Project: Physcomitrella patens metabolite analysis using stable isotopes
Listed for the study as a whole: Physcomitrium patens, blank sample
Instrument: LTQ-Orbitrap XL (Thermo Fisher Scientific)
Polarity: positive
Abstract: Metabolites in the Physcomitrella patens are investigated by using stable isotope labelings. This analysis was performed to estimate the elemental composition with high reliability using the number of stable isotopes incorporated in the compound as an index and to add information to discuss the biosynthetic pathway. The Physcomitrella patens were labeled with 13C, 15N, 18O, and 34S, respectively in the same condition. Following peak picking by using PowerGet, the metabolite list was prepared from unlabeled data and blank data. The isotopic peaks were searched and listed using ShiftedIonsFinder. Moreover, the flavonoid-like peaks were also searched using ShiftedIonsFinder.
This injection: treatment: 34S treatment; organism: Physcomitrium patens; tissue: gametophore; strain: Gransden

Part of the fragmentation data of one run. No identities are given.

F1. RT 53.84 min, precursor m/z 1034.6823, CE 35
Product m/z:
359.366 361.252 362.342 363.380 365.440 377.334 379.398 449.281 450.212 489.429 513.665 523.142 537.648 555.471 556.644 567.561 573.466 574.547 647.496 648.508 665.447 666.560 791.585 809.336
Rel. Int.:
7 100 19 11 3 3 5 4 2 3 3 4 3 7 3 2 14 4 13 6 85 22 3 6

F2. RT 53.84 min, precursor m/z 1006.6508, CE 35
Product m/z:
317.352 343.128 361.344 377.256 385.073 411.669 484.421 494.778 531.260 537.292 539.460 573.303 581.439 603.621 606.491 647.589 665.341 695.494 711.307 755.750 807.299 808.841 820.419 824.665 844.653 875.847 879.694 881.375 907.011 924.271 928.816 942.663 945.468 952.810 972.450 987.713
Rel. Int.:
17 28 96 45 23 28 14 14 29 15 21 28 18 17 32 27 100 28 15 18 31 40 24 14 23 16 28 15 27 15 14 19 16 16 29 13

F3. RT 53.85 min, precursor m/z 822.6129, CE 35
Product m/z:
335.351 337.391 339.419 505.611 523.496 541.594 597.479 615.469
Rel. Int.:
9 14 2 2 5 2 27 100

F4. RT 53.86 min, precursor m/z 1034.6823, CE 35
Product m/z:
361.268 362.259 363.414 377.315 411.490 443.392 487.347 489.546 507.296 513.456 523.264 525.582 555.694 556.646 573.383 574.361 581.657 647.586 664.843 665.528 666.487 791.411 809.489 872.325
Rel. Int.:
100 14 11 3 2 3 2 2 2 2 3 2 6 3 12 2 4 21 10 71 17 2 3 4

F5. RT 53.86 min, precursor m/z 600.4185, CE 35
Product m/z:
207.151 209.194 221.245 222.246 233.179 235.263 237.284 247.245 255.212 269.227 273.335 277.132 281.176 285.245 287.180 291.198 299.256 333.361 359.398 360.374 361.349 365.355 373.362 377.262 383.270 391.380 441.372 490.456 507.344 508.373 537.196 554.151 563.352 564.339 581.521 582.426
Rel. Int.:
12 18 45 10 13 10 15 13 21 10 9 10 16 10 12 10 19 9 9 10 9 20 9 13 20 13 10 11 86 100 9 9 14 21 73 86

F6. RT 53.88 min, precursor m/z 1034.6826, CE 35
Product m/z:
359.289 361.273 362.272 379.466 395.455 407.241 461.487 469.308 489.530 523.409 527.531 553.607 555.472 573.440 574.488 581.522 591.458 647.438 648.514 665.459 666.474 809.442 872.230
Rel. Int.:
6 100 19 3 3 2 3 2 3 3 3 2 7 11 3 2 2 17 5 82 24 6 3

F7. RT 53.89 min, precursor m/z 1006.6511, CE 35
Product m/z:
309.354 338.215 361.228 365.672 379.295 523.376 525.221 538.573 540.863 545.401 546.604 573.637 603.329 617.827 618.895 633.268 635.473 647.288 665.708 703.743 748.601 781.437 802.290 825.576 826.916 837.540 863.277 879.336 895.482 906.465 933.787 942.593 943.748 960.541 988.562 989.483
Rel. Int.:
14 27 64 27 30 14 13 18 17 32 12 30 20 15 29 45 12 17 67 16 18 28 13 17 41 44 21 22 28 14 33 51 31 14 100 31

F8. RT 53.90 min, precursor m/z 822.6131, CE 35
Product m/z:
335.293 337.291 339.329 505.458 523.438 545.500 597.407 615.538
Rel. Int.:
9 11 2 2 3 2 24 100

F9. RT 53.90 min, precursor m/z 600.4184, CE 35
Product m/z:
197.230 207.229 209.170 211.235 221.167 223.229 233.192 237.251 271.294 273.274 281.210 287.250 289.345 299.256 313.269 347.390 359.183 364.332 365.308 373.313 377.318 378.372 391.340 417.337 419.460 441.341 489.325 490.376 493.427 507.328 508.312 563.400 564.436 567.375 581.393 582.388
Rel. Int.:
4 6 11 4 22 7 8 5 4 4 5 5 4 8 5 5 7 5 8 5 10 5 11 4 4 11 5 4 5 100 47 11 12 4 69 41

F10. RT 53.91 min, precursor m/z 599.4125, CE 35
Product m/z:
197.187 203.243 207.254 209.258 221.123 223.255 233.269 237.216 259.255 281.255 287.211 289.245 321.134 325.270 359.209 364.235 365.336 371.284 373.365 377.313 391.363 401.401 415.389 417.266 419.333 441.295 489.530 493.367 507.389 525.326 535.365 543.356 545.518 553.233 563.445 581.412
Rel. Int.:
2 3 4 4 16 3 5 3 2 4 3 2 2 2 3 4 4 3 4 6 5 3 4 2 3 6 3 4 100 3 2 4 3 2 13 46

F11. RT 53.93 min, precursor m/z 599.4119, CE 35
Product m/z:
203.242 209.164 211.139 221.283 225.225 235.297 237.234 255.152 259.305 261.204 273.304 281.346 289.216 299.203 303.360 313.374 321.210 329.383 355.422 359.301 360.235 364.338 365.234 377.295 391.458 401.177 415.248 441.396 489.321 507.365 508.391 525.469 553.133 563.402 581.390 582.454
Rel. Int.:
3 7 3 16 4 3 4 2 2 3 5 5 3 7 2 4 2 2 2 4 3 4 6 6 7 3 4 6 4 100 18 3 3 6 34 16

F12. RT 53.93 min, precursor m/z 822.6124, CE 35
Product m/z:
335.364 337.383 505.506 523.505 597.442 615.452
Rel. Int.:
11 13 2 5 27 100

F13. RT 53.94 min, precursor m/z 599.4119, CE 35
Product m/z:
195.007 203.235 207.183 209.205 221.222 222.226 223.232 233.275 237.227 247.297 255.163 273.259 281.220 287.339 299.355 359.320 364.336 365.362 373.311 377.328 378.426 383.274 391.315 401.426 415.347 419.434 441.380 442.379 489.398 493.320 507.378 508.347 563.431 564.486 581.372 582.426
Rel. Int.:
4 5 4 7 21 4 4 6 5 5 4 3 6 4 5 5 6 6 5 7 3 3 9 5 4 4 8 3 4 4 100 47 12 8 76 44

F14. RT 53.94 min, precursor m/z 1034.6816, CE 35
Product m/z:
333.348 359.276 361.274 363.335 391.222 421.361 459.477 473.376 489.593 513.515 537.569 555.060 555.675 567.497 573.590 647.592 664.946 665.565 809.343 872.349
Rel. Int.:
2 6 100 5 2 3 2 3 4 3 3 3 6 2 9 19 9 81 7 5

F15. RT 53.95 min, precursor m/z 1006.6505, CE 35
Product m/z:
337.659 349.928 361.355 384.263 391.759 437.684 446.737 511.441 513.433 543.310 553.276 583.620 625.790 647.672 664.536 665.762 695.473 723.353 768.097 770.877 779.757 788.320 809.722 842.474 863.591 868.945 880.047 881.868 888.987 905.369 907.304 924.899 943.182 945.663 946.307 960.324
Rel. Int.:
11 28 39 7 28 20 8 7 7 18 11 12 14 32 10 100 45 9 8 7 11 17 8 25 7 22 7 25 25 13 33 18 27 19 27 7

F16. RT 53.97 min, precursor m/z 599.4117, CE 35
Product m/z:
195.217 207.142 221.205 223.259 233.265 235.210 247.180 259.325 273.301 281.335 285.245 287.248 299.305 313.254 359.288 364.301 365.364 373.329 377.295 378.383 391.424 415.286 417.395 441.244 489.246 493.268 507.359 508.405 553.083 563.422 564.464 581.387 582.438
Rel. Int.:
2 3 17 2 5 4 3 2 2 4 3 2 4 2 3 4 4 3 7 2 6 3 2 7 2 4 100 22 2 6 3 36 14

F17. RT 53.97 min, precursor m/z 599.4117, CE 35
Product m/z:
207.254 209.220 221.150 222.170 223.250 225.135 233.222 237.205 247.214 273.313 281.128 299.202 321.115 359.333 364.314 365.364 373.227 377.293 378.404 391.335 401.376 419.443 423.457 441.320 442.440 443.349 489.433 493.309 507.375 508.402 525.303 543.441 563.410 564.367 581.393 582.440
Rel. Int.:
5 6 22 4 4 3 5 3 5 3 6 5 5 6 6 6 4 11 3 8 4 3 3 9 4 4 4 5 100 45 6 3 13 8 91 53

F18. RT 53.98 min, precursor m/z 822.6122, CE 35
Product m/z:
335.336 337.355 339.391 505.440 523.532 597.456 615.547 759.429
Rel. Int.:
11 12 3 2 3 26 100 2

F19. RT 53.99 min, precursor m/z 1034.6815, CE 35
Product m/z:
359.297 361.335 363.376 379.277 447.363 461.511 471.461 513.481 523.052 527.433 537.620 553.601 555.453 573.495 581.678 647.440 665.544 809.161 872.480
Rel. Int.:
5 100 9 2 2 3 3 2 2 2 3 2 11 11 2 19 98 5 3

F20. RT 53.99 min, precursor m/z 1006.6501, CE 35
Product m/z:
341.652 361.318 375.380 404.227 501.529 571.545 617.592 622.615 629.278 636.470 665.656 680.932 682.718 695.669 703.564 717.242 725.560 727.414 750.220 753.457 784.250 789.283 808.615 809.489 814.552 827.572 829.216 861.178 897.147 906.702 924.974 925.793 927.353 933.942 987.883 988.637
Rel. Int.:
35 42 73 23 11 38 54 35 31 19 60 36 49 58 13 58 32 37 65 42 27 9 47 42 36 54 45 14 44 15 42 86 30 10 100 51

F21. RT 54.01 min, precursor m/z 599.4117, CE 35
Product m/z:
203.121 207.233 221.127 225.230 237.177 247.269 259.217 261.272 281.252 287.219 299.295 311.311 352.265 355.434 359.302 364.262 365.315 373.313 377.289 389.438 391.288 415.377 441.301 489.387 493.312 507.321 508.374 563.383 564.384 581.399 582.504
Rel. Int.:
2 2 16 2 3 2 2 3 3 3 4 2 2 2 2 4 3 2 5 2 5 4 7 3 4 100 21 6 3 34 14

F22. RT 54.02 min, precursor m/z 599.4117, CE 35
Product m/z:
203.167 207.255 209.171 221.167 222.124 233.250 237.213 247.147 261.245 281.244 287.328 299.350 352.210 359.184 360.277 364.438 365.307 373.445 377.187 378.353 391.379 415.339 417.330 441.342 442.445 493.396 494.353 507.394 508.445 520.436 525.314 543.110 563.400 564.446 581.388 582.503
Rel. Int.:
4 6 8 22 7 6 7 4 4 6 4 5 4 6 4 6 8 5 9 5 7 5 4 7 9 4 3 93 100 5 3 5 11 12 65 57

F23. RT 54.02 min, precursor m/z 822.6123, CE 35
Product m/z:
335.300 337.332 339.307 505.391 523.530 597.513 615.434
Rel. Int.:
10 13 2 3 3 26 100

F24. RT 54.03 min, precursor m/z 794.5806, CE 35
Product m/z:
283.267 307.363 335.222 406.376 446.810 487.323 491.213 496.210 504.781 541.684 542.754 545.316 559.612 569.127 581.134 582.307 594.329 597.517 615.436 653.745 677.940 690.481 695.584 712.231 712.874 713.541 730.100 731.003 731.632 741.646 748.390 749.137 758.944 762.813 775.161 777.090
Rel. Int.:
2 3 6 3 5 5 3 3 3 3 3 5 3 2 2 2 2 14 100 3 4 2 3 4 4 12 2 15 3 3 3 2 5 3 2 4

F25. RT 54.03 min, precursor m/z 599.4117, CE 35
Product m/z:
209.250 210.266 221.179 222.201 238.230 248.273 282.273 287.329 360.325 364.364 365.387 366.391 374.334 377.274 378.406 379.375 389.297 392.358 393.418 403.368 416.403 442.438 443.402 491.485 495.340 507.387 508.320 509.338 521.387 527.410 547.468 564.418 565.481 581.707 582.648 583.436
Rel. Int.:
4 5 14 10 3 4 3 4 5 3 9 7 4 5 8 5 4 6 5 4 4 7 6 5 6 9 60 100 10 3 4 5 13 6 37 81

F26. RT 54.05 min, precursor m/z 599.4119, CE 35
Product m/z:
209.172 221.163 222.244 223.279 233.254 235.226 237.224 281.176 299.293 359.312 364.378 365.333 373.120 377.367 391.351 401.404 415.271 441.332 489.510 493.239 507.379 508.362 563.412 564.452 581.406 582.441
Rel. Int.:
4 14 2 3 3 2 2 4 3 2 4 3 3 6 4 2 4 9 3 5 100 18 7 2 35 14

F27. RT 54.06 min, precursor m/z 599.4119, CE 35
Product m/z:
209.260 233.120 237.267 247.284 259.321 274.197 281.220 282.347 287.341 299.337 300.332 352.429 360.437 364.375 365.428 373.294 374.365 377.302 378.320 391.358 402.427 416.345 417.440 441.336 442.303 490.432 493.471 494.404 507.337 508.455 520.420 525.349 563.488 564.534 581.427 582.475
Rel. Int.:
6 3 4 4 3 3 6 3 3 4 3 5 3 3 8 4 3 5 5 4 3 3 3 5 6 4 3 4 53 100 8 3 4 9 29 59

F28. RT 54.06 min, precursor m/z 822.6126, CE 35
Product m/z:
335.308 337.289 523.507 541.539 597.505 615.471 759.311
Rel. Int.:
10 11 4 2 28 100 2

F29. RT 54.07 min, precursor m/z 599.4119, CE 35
Product m/z:
207.265 221.084 222.253 273.317 282.254 283.266 287.250 301.284 353.326 361.408 365.296 366.343 373.361 375.425 377.336 378.303 379.412 391.391 392.266 393.345 403.346 419.430 442.405 443.287 491.385 494.660 495.476 508.334 509.360 521.451 543.557 545.411 564.837 565.535 582.475 583.404
Rel. Int.:
6 13 12 4 4 4 5 4 5 4 5 7 4 4 5 7 7 5 5 6 5 4 8 6 8 4 5 65 100 4 4 4 9 12 33 99

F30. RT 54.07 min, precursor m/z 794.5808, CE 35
Product m/z:
255.197 261.318 266.837 337.267 339.343 403.076 437.413 475.256 505.582 523.471 536.382 562.962 566.086 587.515 597.602 615.413 673.502 695.366 703.378 712.231 713.322 714.146 730.226 731.182 759.089 762.681 776.462 777.233
Rel. Int.:
2 2 3 6 3 3 2 2 2 6 2 3 3 7 13 100 3 8 3 4 13 9 3 17 4 2 8 6

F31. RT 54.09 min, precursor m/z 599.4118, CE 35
Product m/z:
207.263 209.130 221.158 261.191 281.303 289.295 299.256 303.185 311.339 359.304 364.242 365.331 373.305 377.315 391.404 415.287 441.249 442.429 489.259 493.444 507.319 508.337 563.397 581.437 582.461
Rel. Int.:
3 6 13 2 4 3 3 2 2 3 6 3 3 4 5 4 6 2 3 4 100 27 6 31 15

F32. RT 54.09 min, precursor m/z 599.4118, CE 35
Product m/z:
207.210 209.257 221.159 222.219 233.199 237.227 247.259 259.242 281.176 282.204 286.229 287.250 289.236 321.141 352.433 364.390 365.312 373.286 377.443 378.357 391.318 392.345 415.380 418.402 441.417 442.333 493.288 494.482 507.381 508.352 520.296 525.270 563.388 564.420 581.408 582.446
Rel. Int.:
4 7 19 5 7 4 5 3 6 4 4 3 5 4 4 7 9 4 9 8 8 5 4 4 10 5 4 6 86 100 4 4 10 11 59 59

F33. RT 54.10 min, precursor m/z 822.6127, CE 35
Product m/z:
335.239 337.292 505.424 523.486 597.440 615.527
Rel. Int.:
11 10 2 3 26 100

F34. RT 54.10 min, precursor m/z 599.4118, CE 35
Product m/z:
209.152 221.234 222.159 223.185 234.262 237.233 281.305 318.164 326.268 353.385 359.383 360.349 365.282 367.112 373.358 378.382 379.391 389.312 390.229 392.411 403.446 417.476 421.315 442.423 443.433 491.530 495.461 507.322 508.505 509.361 543.513 545.096 547.287 565.436 581.463 583.325
Rel. Int.:
5 9 7 5 3 4 4 3 3 4 3 3 4 3 3 5 7 3 3 3 3 4 3 5 7 3 4 5 50 81 3 3 3 18 5 100

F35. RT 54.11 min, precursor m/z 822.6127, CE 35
Product m/z:
335.259 336.418 337.308 338.335 506.510 523.503 524.565 545.469 597.584 598.490 615.477 616.503 760.225
Rel. Int.:
11 7 13 9 2 3 5 2 21 27 76 100 2

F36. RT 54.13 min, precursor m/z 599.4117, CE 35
Product m/z:
207.220 209.232 221.248 233.212 235.220 247.275 251.264 273.256 281.202 286.161 287.299 299.330 359.284 364.409 365.383 377.426 391.476 415.496 441.367 493.333 507.414 508.380 563.368 581.389 582.418
Rel. Int.:
3 5 16 3 2 2 2 2 4 2 2 3 3 5 4 3 5 3 7 4 100 20 7 33 11

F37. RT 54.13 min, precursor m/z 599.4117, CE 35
Product m/z:
197.239 203.249 207.194 209.206 221.144 222.209 223.179 237.131 261.256 273.237 281.170 299.305 352.402 359.340 364.332 365.348 373.316 377.322 378.305 391.342 392.410 401.348 417.346 441.302 442.359 489.429 490.313 493.389 494.306 507.359 508.394 546.398 563.410 564.479 581.422 582.400
Rel. Int.:
4 5 5 5 21 6 5 6 3 3 4 5 3 6 5 9 4 9 5 8 4 4 3 8 6 4 4 3 4 100 79 3 11 8 67 51

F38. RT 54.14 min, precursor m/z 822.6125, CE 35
Product m/z:
317.361 335.346 337.299 339.353 523.411 541.547 597.445 615.405
Rel. Int.:
2 10 13 3 4 2 26 100

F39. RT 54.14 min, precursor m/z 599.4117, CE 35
Product m/z:
208.239 210.155 221.269 222.245 233.191 273.320 282.304 353.307 360.302 365.298 366.396 375.421 378.329 379.349 390.302 391.234 392.296 393.436 417.201 418.336 419.360 442.275 443.321 495.480 507.577 508.586 509.408 521.306 527.417 543.417 547.471 565.000 565.659 581.587 582.596 583.476
Rel. Int.:
4 4 12 12 3 3 4 5 4 4 4 3 5 9 3 4 5 6 4 3 3 5 7 4 9 57 81 4 4 3 4 9 11 3 29 100

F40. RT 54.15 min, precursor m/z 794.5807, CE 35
Product m/z:
271.212 319.334 345.227 407.258 446.688 465.890 472.980 476.706 483.407 485.732 493.687 503.302 506.046 557.254 559.597 592.300 597.551 615.506 675.353 677.395 695.660 702.738 713.374 731.075 749.059 762.622 772.229 775.461 776.669
Rel. Int.:
3 2 3 3 3 2 3 2 3 2 2 3 2 2 3 3 12 100 2 2 4 3 24 9 6 2 3 4 9
